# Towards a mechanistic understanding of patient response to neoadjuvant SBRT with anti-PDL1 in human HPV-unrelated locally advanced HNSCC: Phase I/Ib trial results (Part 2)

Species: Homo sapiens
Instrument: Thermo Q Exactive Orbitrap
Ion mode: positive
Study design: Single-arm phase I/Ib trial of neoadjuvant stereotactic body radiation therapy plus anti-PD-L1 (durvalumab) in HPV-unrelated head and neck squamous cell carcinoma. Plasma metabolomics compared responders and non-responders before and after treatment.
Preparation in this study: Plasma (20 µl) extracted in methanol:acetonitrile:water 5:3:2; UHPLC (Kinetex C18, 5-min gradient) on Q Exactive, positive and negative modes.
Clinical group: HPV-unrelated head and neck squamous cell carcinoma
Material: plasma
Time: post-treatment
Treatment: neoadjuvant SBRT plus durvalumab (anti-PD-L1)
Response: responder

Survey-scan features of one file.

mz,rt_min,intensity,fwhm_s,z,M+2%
106.039,2.56,4.9e3,15,-,-
240.232,2.56,3.5e3,5,-,-
858.596,2.56,3.4e3,6,-,-
820.581,2.56,3.4e3,5,-,-
800.671,2.56,3.2e3,16,-,-
468.308,2.56,2.9e3,3,-,-
152.047,2.56,2.7e3,4,-,-
751.573,2.56,2.3e3,8,-,-
140.082,2.57,5.9e4,2,-,-
808.076,2.57,3.3e3,14,-,-
798.598,2.57,2.6e3,12,-,-
140.991,2.57,2.3e3,10,-,-
199.015,2.57,1.8e3,5,-,-
268.263,2.57,1.4e3,10,-,-
218.978,2.58,2.1e3,4,-,-
145.033,2.58,2.0e3,4,-,-
213.983,2.58,1.7e3,5,-,-
568.339,2.58,4.7e3,3,-,-
256.263,2.58,2.9e3,3,-,-
781.052,2.58,2.7e3,7,-,-
108.081,2.58,2.2e3,12,-,-
130.050,2.58,2.0e3,13,-,-
116.143,2.58,2.0e3,13,-,-
172.152,2.58,1.7e3,3,-,-
282.168,2.59,1.7e3,16,-,-
280.263,2.60,7.8e3,2,-,-
512.415,2.60,5.6e3,5,-,-
750.542,2.60,3.5e3,10,-,-
698.528,2.60,3.1e3,15,-,-
91.505,2.60,2.8e3,11,-,-
113.071,2.62,4.3e4,3,-,-
140.082,2.62,3.7e4,2,-,-
336.326,2.62,7.1e3,3,-,-
424.362,2.62,5.2e3,3,-,-
176.953,2.62,4.3e3,13,-,-
807.068,2.62,3.4e3,11,-,-
175.954,2.62,3.2e3,7,-,-
780.551,2.63,9.6e4,15,1,-
805.554,2.63,3.3e4,39,-,-
675.543,2.63,2.9e4,7,1,10
